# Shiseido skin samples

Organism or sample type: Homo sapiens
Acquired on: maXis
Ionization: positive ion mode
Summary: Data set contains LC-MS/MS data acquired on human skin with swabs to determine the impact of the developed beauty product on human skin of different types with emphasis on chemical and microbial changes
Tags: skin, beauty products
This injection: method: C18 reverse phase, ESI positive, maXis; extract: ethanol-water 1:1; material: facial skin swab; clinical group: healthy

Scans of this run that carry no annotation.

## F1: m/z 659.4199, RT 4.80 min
strong (>30%): 171.1386 659.4229
medium (5-30%): 133.0855 172.1409 177.1111 195.1239
weak (<5%): 89.0569 101.0579 189.1154 303.2175

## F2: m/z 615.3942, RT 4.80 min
strong (>30%): 171.1380 615.3973
medium (5-30%): 133.0854 145.0863 172.1419 177.1122
weak (<5%): 87.0420 422.2676 529.7883 581.3051

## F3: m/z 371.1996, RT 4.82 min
strong (>30%): 371.2042
medium (5-30%): 171.1387 211.0901 233.1029 255.1189 277.1286 299.1449 349.1832
weak (<5%): 220.0943 233.0672

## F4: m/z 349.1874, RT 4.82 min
strong (>30%): 349.1877
medium (5-30%): 167.0669 171.1385 189.0756 211.0887 233.0973 263.0815 286.1327
weak (<5%): 277.0901 307.1028

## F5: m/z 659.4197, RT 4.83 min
strong (>30%): 171.1369 659.4292
medium (5-30%): 133.0885 172.1413 177.1101 189.1137 233.1485 652.9326
weak (<5%): 171.1130 349.2450

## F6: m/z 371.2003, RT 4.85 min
strong (>30%): 371.2016
medium (5-30%): 171.1393 195.1026 211.0943 233.1064 277.1270 299.1387 300.1454 351.1372 353.3942

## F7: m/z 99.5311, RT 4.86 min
strong (>30%): 88.0238
medium (5-30%): 82.0082 88.9562

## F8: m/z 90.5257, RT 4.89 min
strong (>30%): 88.0221

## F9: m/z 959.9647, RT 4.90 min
strong (>30%): 959.9611
medium (5-30%): 345.9107 423.0335 439.4343 460.9781 602.6715 681.6943 805.3399 813.6172 850.6366

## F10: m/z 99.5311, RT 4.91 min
strong (>30%): 79.0204 90.5249

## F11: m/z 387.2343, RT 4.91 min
strong (>30%): 387.2368
medium (5-30%): 311.8860
weak (<5%): 191.1256 273.8485 296.8449 332.8582 340.3835 360.9431 370.8866 376.6824

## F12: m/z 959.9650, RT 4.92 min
strong (>30%): 959.9559
medium (5-30%): 337.0931 424.1918 590.8587 603.2062 646.6837 714.2304 764.1418 912.8717 957.9766

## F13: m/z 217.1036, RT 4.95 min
strong (>30%): 217.1047
medium (5-30%): 99.1208 157.0799 191.0234

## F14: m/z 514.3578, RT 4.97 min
strong (>30%): 171.1373 514.3569
medium (5-30%): 172.1417 497.3290 498.3311
weak (<5%): 134.0909 221.1364 272.1662 303.2103 347.2411

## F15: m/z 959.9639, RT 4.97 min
strong (>30%): 959.9661
medium (5-30%): 195.0697 244.1364 638.6837 645.3442 683.7556 701.6631 771.0872 835.5064 958.0148

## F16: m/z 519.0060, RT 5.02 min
strong (>30%): 498.4904 507.4966 517.3022
medium (5-30%): 309.9557 319.9371 434.8687 499.5015 507.9928 509.9967 516.5129

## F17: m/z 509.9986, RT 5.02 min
strong (>30%): 498.4901 507.4943
medium (5-30%): 87.0416 191.1300 197.1554 247.9023 355.7982 408.6979 451.4926 507.9995

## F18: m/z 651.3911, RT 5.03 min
strong (>30%): 651.3904
weak (<5%): 133.0843 324.2181 333.1531 377.2123 386.9059 391.3586 487.7977 489.8141 629.3366

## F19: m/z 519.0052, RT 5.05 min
strong (>30%): 498.4838 507.4966
medium (5-30%): 107.0655 131.0894 133.0887 343.8339 451.4867 454.9388 499.0153 516.5079

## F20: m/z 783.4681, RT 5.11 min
strong (>30%): 783.4721
weak (<5%): 199.1692 307.1167 342.8895 422.2396 428.2322 611.3279 651.3910 739.4424 780.5728

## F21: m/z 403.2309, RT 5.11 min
strong (>30%): 401.2327 401.7300
medium (5-30%): 123.1204 263.0816 265.0892 291.1159 299.8439 325.1810 342.2133 399.9997

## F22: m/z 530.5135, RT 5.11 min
strong (>30%): 103.0767 117.0941 117.1152 231.1363 378.8384 379.1477 424.4920 498.5038 507.4987 528.3029

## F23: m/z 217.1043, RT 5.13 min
strong (>30%): 217.1032
medium (5-30%): 113.0607 157.0854 170.0513 174.9637 195.1193 211.0642
weak (<5%): 100.9344 115.0010 200.1383

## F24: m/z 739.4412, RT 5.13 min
strong (>30%): 739.4457
weak (<5%): 201.0415 271.1749 452.3105 467.1826 511.0482 553.2897 589.3582 614.2492 737.5652

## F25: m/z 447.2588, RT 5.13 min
strong (>30%): 117.0940 199.1687 444.7480 444.7982 445.2726 447.2570
medium (5-30%): 149.1181 157.0805 397.4378 445.3138

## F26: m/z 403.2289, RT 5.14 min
strong (>30%): 401.2225 401.2508 403.2295
medium (5-30%): 158.9596 199.1318 233.2803 331.1691 368.8746 395.9052 400.7376

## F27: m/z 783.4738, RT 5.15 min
strong (>30%): 783.4727
weak (<5%): 250.1528 281.1819 324.2200 399.3521 517.3534 659.9738 675.3759 678.7212 698.7015

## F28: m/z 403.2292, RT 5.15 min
strong (>30%): 401.2526
medium (5-30%): 134.0880 199.1684 202.1314 265.8977 315.1528 317.1227 355.2022 403.2322
weak (<5%): 307.1100

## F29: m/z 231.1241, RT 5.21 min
strong (>30%): 154.0555 231.1223
medium (5-30%): 100.9902 188.9721 193.0360 206.9837 211.9914 212.9834 223.2606

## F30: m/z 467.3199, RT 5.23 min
strong (>30%): 199.1688
medium (5-30%): 103.0785 133.0824 200.1680 317.2338 358.1790 467.3206
weak (<5%): 303.2208 410.1065 428.7912

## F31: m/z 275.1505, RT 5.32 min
strong (>30%): 275.1511
medium (5-30%): 167.0630 189.0779 198.0824 199.1687 237.0631 263.0787
weak (<5%): 200.1743 201.0470 219.0530

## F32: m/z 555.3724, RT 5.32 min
strong (>30%): 199.1691
medium (5-30%): 133.0858 200.1728 555.3752
weak (<5%): 101.0616 145.0858 195.1241 233.1394 299.2233 361.2551

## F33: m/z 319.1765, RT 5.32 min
strong (>30%): 199.1708 319.1761
medium (5-30%): 242.1095 307.1020
weak (<5%): 167.0642 200.1690 211.0954 233.1013 263.0833 281.0933

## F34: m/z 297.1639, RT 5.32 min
strong (>30%): 199.1673 297.1636
medium (5-30%): 167.0661 189.0437 189.0798 200.1708 211.0939 219.0475 220.0956 263.0847

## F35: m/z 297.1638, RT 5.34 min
strong (>30%): 199.1688 297.1643
medium (5-30%): 189.0767 200.1718 211.0930 219.0543 220.0964 263.0800
weak (<5%): 167.0632 233.0666

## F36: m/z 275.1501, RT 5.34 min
strong (>30%): 275.1506
medium (5-30%): 176.0715 198.0815 199.1693 219.0549 237.0645 263.0786
weak (<5%): 175.0298 199.0851 221.9207

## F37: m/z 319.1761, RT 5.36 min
strong (>30%): 199.1689 319.1778
medium (5-30%): 189.0772 200.1718 211.0929 233.1065 237.0679 242.1084 263.0824 307.1036

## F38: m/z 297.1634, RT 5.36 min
strong (>30%): 199.1680 297.1632
medium (5-30%): 167.0645 176.0701 189.0774 219.0529 220.0964 263.0794
weak (<5%): 200.1699 211.0943

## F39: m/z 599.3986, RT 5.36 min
strong (>30%): 199.1691 599.3970
medium (5-30%): 145.0861 189.1105 200.1699
weak (<5%): 89.0589 101.0604 133.0849 177.1114 550.2929

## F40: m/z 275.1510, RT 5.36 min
strong (>30%): 275.1492
medium (5-30%): 154.0575 167.0624 198.0857 199.1696 219.0535 263.0858
weak (<5%): 176.0725 189.0767 250.9445

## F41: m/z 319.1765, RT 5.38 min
strong (>30%): 199.1693 319.1773
medium (5-30%): 189.0408 189.0790 211.0917 242.1080 263.0806 307.1048
weak (<5%): 145.0538 233.1069

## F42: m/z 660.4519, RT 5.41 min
strong (>30%): 199.1678 643.4248 660.4518
medium (5-30%): 200.1727 644.4275
weak (<5%): 119.0735 133.0865 289.0364 405.2786 525.0892

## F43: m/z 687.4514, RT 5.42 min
strong (>30%): 199.1699 687.4510
medium (5-30%): 133.0844 177.1095 189.1092 200.1729 283.1741 621.3723
weak (<5%): 195.1284 638.3523

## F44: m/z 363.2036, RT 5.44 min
strong (>30%): 363.2045
medium (5-30%): 167.0647 189.0781 204.0515 210.9577 211.0948 255.1146 289.0939 319.1853 341.1249

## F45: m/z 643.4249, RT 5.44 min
strong (>30%): 199.1687 643.4279
medium (5-30%): 104.0811 117.0892 133.0884 177.1099 199.2290 331.2482 361.2512
weak (<5%): 131.1109

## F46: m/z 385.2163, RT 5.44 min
strong (>30%): 233.1024 385.2137
medium (5-30%): 181.1235 199.1655 201.1663 211.0953 238.0727 267.0838 270.9128 282.1013

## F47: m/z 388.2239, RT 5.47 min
strong (>30%): 388.2289
medium (5-30%): 89.0625 133.0916 140.0283 238.8829 276.9993 290.8902 337.1153 355.2118 370.8858

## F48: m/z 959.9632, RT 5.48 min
strong (>30%): 959.9769
medium (5-30%): 81.0728 157.0626 254.8755 509.0811 515.2772 831.6097 892.1060 957.6277 957.9907

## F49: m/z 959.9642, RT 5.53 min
strong (>30%): 959.9647
medium (5-30%): 237.1576 246.9164 260.1134 624.9045 670.6736 751.3033 764.3582 957.9892 958.0621

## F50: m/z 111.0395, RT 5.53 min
strong (>30%): 87.0050 88.0228 90.5281 98.5112 99.5303 108.5357
medium (5-30%): 98.8154 99.5081 107.6433 108.2081

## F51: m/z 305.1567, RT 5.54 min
strong (>30%): 305.1571
medium (5-30%): 173.0428 229.0335 242.8380 247.0853 270.1270 288.8864 296.9844 303.1319 303.3096

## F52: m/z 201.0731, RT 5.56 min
strong (>30%): 201.0727
medium (5-30%): 131.9738 182.9820
weak (<5%): 139.5194

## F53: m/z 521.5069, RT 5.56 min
strong (>30%): 498.4914 498.9883 507.4967
medium (5-30%): 90.0631 135.0054 233.1850 395.4815 408.7368 507.0995 507.9946

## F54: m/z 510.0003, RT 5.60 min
strong (>30%): 95.0096 103.0738 498.4872 507.4947 508.0031
medium (5-30%): 404.4896 461.4815 489.3141 498.9879 507.5366

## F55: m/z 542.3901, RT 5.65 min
strong (>30%): 199.1681 525.3594 542.3862
medium (5-30%): 177.1142 200.1729 498.5044 507.5064 526.3625
weak (<5%): 199.2006 422.8970

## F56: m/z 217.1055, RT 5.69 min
strong (>30%): 217.1041
medium (5-30%): 146.0139 151.1033 157.0811 174.9752 191.0585 195.0868 198.0055

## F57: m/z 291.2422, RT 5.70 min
strong (>30%): 161.0609 231.2113 291.2417
medium (5-30%): 98.0989 105.0694 157.0845 216.9685 250.9316 266.9906 269.9165

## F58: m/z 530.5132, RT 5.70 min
strong (>30%): 319.9363 349.0695 392.7949 436.8369 452.0028 498.4919 507.4998 519.5027 521.5029 528.4217

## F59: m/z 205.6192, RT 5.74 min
strong (>30%): 102.9444 164.0659 170.9539 174.0987 182.0327 185.1063 187.0424 188.9710 192.1192 194.1148

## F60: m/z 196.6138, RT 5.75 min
strong (>30%): 109.1052 156.9607 159.9702 165.1656 174.0950 174.9664 177.1199 182.0323 183.1714 184.1615

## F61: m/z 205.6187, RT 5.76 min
strong (>30%): 109.9878 117.9573 182.0366 185.0241 187.0391 203.1194
medium (5-30%): 95.0857 161.9582 183.0104 184.1897

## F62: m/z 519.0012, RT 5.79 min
strong (>30%): 149.0608 498.4934 507.5005
medium (5-30%): 139.1129 172.1351 266.1789 303.0274 385.7868 488.8996 508.0034

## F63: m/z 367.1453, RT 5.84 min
strong (>30%): 225.1585 287.1924 367.1469
medium (5-30%): 211.1417 239.1282 243.1525 259.1577 288.1857 336.8816 365.1396

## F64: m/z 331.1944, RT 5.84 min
strong (>30%): 253.2118 331.1980
medium (5-30%): 91.0540 280.0962 288.8909 312.9412 313.1891 314.1928 322.9240 329.2276

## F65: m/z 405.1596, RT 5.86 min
strong (>30%): 405.1639
medium (5-30%): 240.9860 300.3050 351.1287 367.1463 369.1322 370.1453 385.1570 387.1590 389.1632

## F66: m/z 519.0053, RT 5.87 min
strong (>30%): 507.4972 517.3382
medium (5-30%): 399.0147 451.4957 453.0144 498.4931 503.3878 507.9930 516.5013 517.2529

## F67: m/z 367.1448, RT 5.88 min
strong (>30%): 203.1017 243.1614 261.1842 277.0934 288.1978 305.2180 306.1961 321.1918 323.2109 331.9810

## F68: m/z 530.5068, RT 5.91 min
strong (>30%): 133.0884 406.4350 498.5061 499.0110 507.4991 511.3845
medium (5-30%): 103.0793 231.0899 498.5421 528.2797

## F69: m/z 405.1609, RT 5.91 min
strong (>30%): 405.1616
medium (5-30%): 157.0848 299.2859 332.8508 351.1252 352.3711 369.1353 370.1448 387.1441 403.2309

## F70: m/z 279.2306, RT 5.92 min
strong (>30%): 95.0861 279.2282
medium (5-30%): 99.0417 177.1246 215.8872 234.8930 235.0816 242.9010 263.0549 267.0683

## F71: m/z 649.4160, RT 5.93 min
strong (>30%): 649.4132
medium (5-30%): 145.1034 259.1171 338.2633
weak (<5%): 155.1019 175.0909 177.1089 245.1508 412.8228 456.8412

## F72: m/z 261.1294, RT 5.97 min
strong (>30%): 261.1328
medium (5-30%): 184.0972
weak (<5%): 181.0195 185.1038 249.0363 259.1497

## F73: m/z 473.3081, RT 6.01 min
strong (>30%): 255.1342 259.1566 263.1253 301.9500 309.1322 374.8124 411.0175 411.9746 412.8873 445.8296

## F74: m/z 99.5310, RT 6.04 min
strong (>30%): 88.0243 97.0074 97.0264
medium (5-30%): 79.0200 91.0278

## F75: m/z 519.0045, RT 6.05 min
strong (>30%): 498.4927 498.9810 507.5020
medium (5-30%): 227.9228 424.4643 507.9934 508.5108 511.0040 516.3401 517.3672

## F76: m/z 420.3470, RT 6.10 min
strong (>30%): 104.0724 420.3454
medium (5-30%): 122.0877 157.0822 171.1417 262.9384 268.8776 277.0103 324.1012 385.1019

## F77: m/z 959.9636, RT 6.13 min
strong (>30%): 959.9647
medium (5-30%): 241.1015 445.2585 500.7470 546.3188 595.0668 637.8798 931.6668 955.5989 956.5733

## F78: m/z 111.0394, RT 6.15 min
strong (>30%): 88.0230 97.0299
medium (5-30%): 99.0102

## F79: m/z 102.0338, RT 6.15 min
strong (>30%): 88.0231 97.0312
medium (5-30%): 84.9615 99.0030

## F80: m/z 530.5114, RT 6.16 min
strong (>30%): 166.0889 189.0509 236.1151 319.0914 437.1891 498.5126 502.8318 519.0065 519.1033 523.3451

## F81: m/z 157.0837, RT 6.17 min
strong (>30%): 157.0809
medium (5-30%): 99.9381 102.9703

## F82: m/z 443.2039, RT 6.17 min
strong (>30%): 443.2055
medium (5-30%): 419.1770 437.1861
weak (<5%): 166.0483 260.9882 361.2700 383.1513 419.0715 420.1765 441.1747

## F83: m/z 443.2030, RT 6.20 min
strong (>30%): 363.3103 419.1797 437.1883 443.2043
medium (5-30%): 133.0860 177.1141 195.1210 342.8135 364.3097 419.2178

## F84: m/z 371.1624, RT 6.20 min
strong (>30%): 371.1642
medium (5-30%): 111.1143 154.9389 268.2767 283.2701 312.8395 330.9274 347.9265 354.3405 361.2170

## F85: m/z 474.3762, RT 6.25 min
strong (>30%): 474.3767
medium (5-30%): 113.0964 189.1141 236.1483 257.1879 313.2042 456.3620 465.9781 471.3182 472.2907

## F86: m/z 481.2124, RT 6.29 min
strong (>30%): 481.2138
medium (5-30%): 227.1970 293.1603 331.2183 373.1210 375.2425 402.2614 419.2627 461.0004 467.3265

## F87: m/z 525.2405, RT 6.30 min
strong (>30%): 525.2392
medium (5-30%): 227.2005 287.1841 445.2881 446.2827 509.3681
weak (<5%): 251.0854 288.1877 375.2452 439.4794

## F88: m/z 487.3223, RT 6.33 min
strong (>30%): 487.3246
medium (5-30%): 407.3343 408.3362
weak (<5%): 133.0848 171.1357 239.1474 257.2442 287.1464 384.8255 485.3534

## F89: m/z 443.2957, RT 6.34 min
strong (>30%): 443.2990
medium (5-30%): 230.1338 403.9768 419.1737
weak (<5%): 259.1454 262.9228 354.7733 367.9080 395.0051 437.2159

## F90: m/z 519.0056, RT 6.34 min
strong (>30%): 498.4908 517.3754
medium (5-30%): 146.9723 171.1351 283.1764 284.2688 456.5017 460.9935 507.9990 510.5152

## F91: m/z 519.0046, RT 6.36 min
strong (>30%): 171.1371 172.1437 451.4875 498.4910 507.4950 517.3064 517.3729
medium (5-30%): 336.2097 515.7958 517.2424

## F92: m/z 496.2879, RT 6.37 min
strong (>30%): 171.1343 345.8456 496.2946
medium (5-30%): 133.0868 171.1552 177.1077 294.1732 305.1418 435.8307 493.7949

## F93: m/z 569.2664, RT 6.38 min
strong (>30%): 569.2654
medium (5-30%): 207.0534 251.0817 313.2005 357.2298 489.3134
weak (<5%): 189.0410 233.0646 287.1891 325.2809

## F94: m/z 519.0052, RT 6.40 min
strong (>30%): 171.1377 498.5024 507.4961 517.3682
medium (5-30%): 172.1395 386.4730 454.9215 502.9587 511.6569 517.3233

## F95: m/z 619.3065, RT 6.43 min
strong (>30%): 619.3122
medium (5-30%): 311.1127 381.2226 500.1767 539.4062 540.0120 541.4200 584.3831 599.4487 617.3821

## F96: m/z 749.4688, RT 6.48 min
strong (>30%): 749.4675
medium (5-30%): 631.4366 649.4505 650.4554 671.4973 746.5761
weak (<5%): 605.3450 634.3973 672.4891 747.5255

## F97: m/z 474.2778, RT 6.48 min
strong (>30%): 171.1355 471.2676
medium (5-30%): 133.0857 265.1653 310.1791 373.2054 424.7737 465.8156 472.2940 472.7671

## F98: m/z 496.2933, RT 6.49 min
strong (>30%): 201.0797 259.1563 316.0569 328.0540 372.7971 446.2748 462.3152 493.2881 494.3033 496.2974

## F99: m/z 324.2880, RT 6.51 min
strong (>30%): 324.2915
medium (5-30%): 191.9338 201.0112 219.0336 230.9458 257.1461 281.1102 288.9998 307.1815 314.3861

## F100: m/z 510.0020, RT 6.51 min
strong (>30%): 327.2030 507.4953
medium (5-30%): 133.0847 133.0931 229.9206 248.0806 328.2006 415.0137 498.5214 507.3223
